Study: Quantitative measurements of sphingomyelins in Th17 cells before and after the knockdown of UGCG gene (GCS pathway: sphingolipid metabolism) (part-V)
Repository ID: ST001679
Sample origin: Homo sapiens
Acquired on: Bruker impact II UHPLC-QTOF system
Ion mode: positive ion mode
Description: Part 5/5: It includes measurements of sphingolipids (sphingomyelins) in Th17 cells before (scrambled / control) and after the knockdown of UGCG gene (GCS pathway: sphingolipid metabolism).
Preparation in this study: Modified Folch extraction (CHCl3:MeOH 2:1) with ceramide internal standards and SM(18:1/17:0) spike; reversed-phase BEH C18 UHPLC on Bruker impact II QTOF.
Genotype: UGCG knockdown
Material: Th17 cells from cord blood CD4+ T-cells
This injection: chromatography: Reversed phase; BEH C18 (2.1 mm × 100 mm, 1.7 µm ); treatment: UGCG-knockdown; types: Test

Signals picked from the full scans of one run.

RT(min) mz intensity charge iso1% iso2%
8.63 766.759 8.0e2 - - -
8.64 841.719 2.2e3 1 55 -
8.64 816.702 2.2e3 - - -
8.64 802.676 1.9e3 1 41 -
8.64 535.504 1.6e3 1 39 -
8.64 785.695 1.2e3 1 51 -
8.64 577.587 1.1e3 - - -
8.64 847.817 1.5e3 - - -
8.64 885.774 1.1e3 1 74 -
8.64 635.511 9.2e2 - - -
8.64 709.535 7.8e2 - - -
8.64 238.084 7.4e2 - - -
8.65 275.255 7.9e2 - - -
8.65 860.699 7.6e2 - - -
8.66 949.753 2.5e3 1 71 49
8.66 928.825 2.2e3 1 72 35
8.66 367.333 1.9e3 1 36 -
8.66 838.772 1.6e3 - - -
8.66 537.520 8.6e2 - - -
8.67 947.705 3.7e3 1 68 63
8.67 382.104 2.8e3 - - -
8.68 603.530 3.1e3 1 51 16
8.68 775.653 2.9e3 1 46 -
8.68 759.678 1.9e3 1 40 -
8.68 481.458 1.2e3 - - -
8.69 815.697 3.7e3 - - -
8.69 509.489 2.2e3 1 35 -
8.69 634.646 7.7e2 - - -
8.69 344.225 1.1e3 - - -
8.70 921.689 5.2e3 1 65 62
8.70 244.876 1.7e3 - - -
8.71 214.250 7.9e2 - - -
8.71 383.275 7.7e2 - - -
8.72 332.101 8.1e2 - - -
8.73 884.759 1.1e3 - - -
8.74 246.874 8.5e2 - - -
8.75 736.750 1.3e3 1 67 -
8.75 221.860 8.2e2 - - -
8.75 329.859 8.1e2 - - -
8.75 333.279 8.4e2 - - -
8.75 780.776 8.4e2 1 76 -
8.75 352.243 7.8e2 - - -
8.76 577.514 1.6e3 1 44 -
8.76 543.337 8.8e2 - - -
8.77 892.821 1.0e3 1 63 -
8.77 405.348 7.6e2 - - -
8.78 293.015 9.5e2 - - -
8.78 790.555 8.3e2 - - -
8.78 515.409 8.0e2 - - -
8.79 591.604 1.6e3 1 45 -
8.79 646.406 8.6e2 - - -
8.82 551.500 1.4e3 1 40 -
8.82 266.923 9.3e2 - - -
8.82 215.123 7.6e2 - - -
8.83 910.686 1.4e3 1 61 49
8.83 565.587 1.0e3 - - -
8.83 681.490 8.5e2 - - -
8.84 890.810 1.7e3 1 87 -
8.84 848.510 7.3e2 - - -
8.85 866.804 1.4e3 - - -
8.85 266.959 7.7e2 - - -
8.86 911.740 1.7e3 1 72 42
8.86 495.234 1.4e3 - - -
8.86 615.483 8.4e2 - - -
8.86 284.328 1.0e3 - - -
8.87 834.786 1.2e3 1 73 -
8.88 864.795 2.9e3 - - -
8.88 839.742 1.5e3 1 64 -
8.88 811.557 7.9e2 - - -
8.88 569.495 7.3e2 - - -
8.89 855.716 3.6e3 1 63 30
8.90 563.536 2.3e3 1 39 -
8.90 808.770 1.3e3 1 64 -
8.90 297.239 7.5e2 - - -
8.91 885.725 3.9e3 1 57 34
8.91 813.726 3.2e3 1 61 -
8.91 535.505 2.9e3 1 42 -
8.91 865.798 2.3e3 - - -
8.91 869.750 1.3e3 - - -
8.91 715.525 1.2e3 1 66 -
8.91 855.669 8.1e2 - - -
8.91 854.670 7.5e2 - - -
8.92 689.559 2.9e3 1 59 21
8.92 673.585 8.7e2 - - -
8.92 951.770 3.4e3 1 69 28
8.92 931.845 1.8e3 1 46 -
8.92 347.313 8.4e2 - - -
8.93 853.664 1.2e3 - - -
8.93 913.804 7.6e2 - - -
8.93 936.800 7.3e2 - - -
8.94 831.702 1.7e3 1 50 -
8.94 875.848 9.9e2 - - -
8.94 245.900 8.3e2 - - -
8.95 930.841 3.1e3 - - -
8.96 859.709 5.6e3 1 60 23
8.96 289.020 1.5e3 - - -
8.96 935.796 1.0e3 - - -
8.96 289.036 7.8e2 - - -
8.97 838.780 5.3e3 1 65 22
8.97 787.710 4.9e3 1 50 19
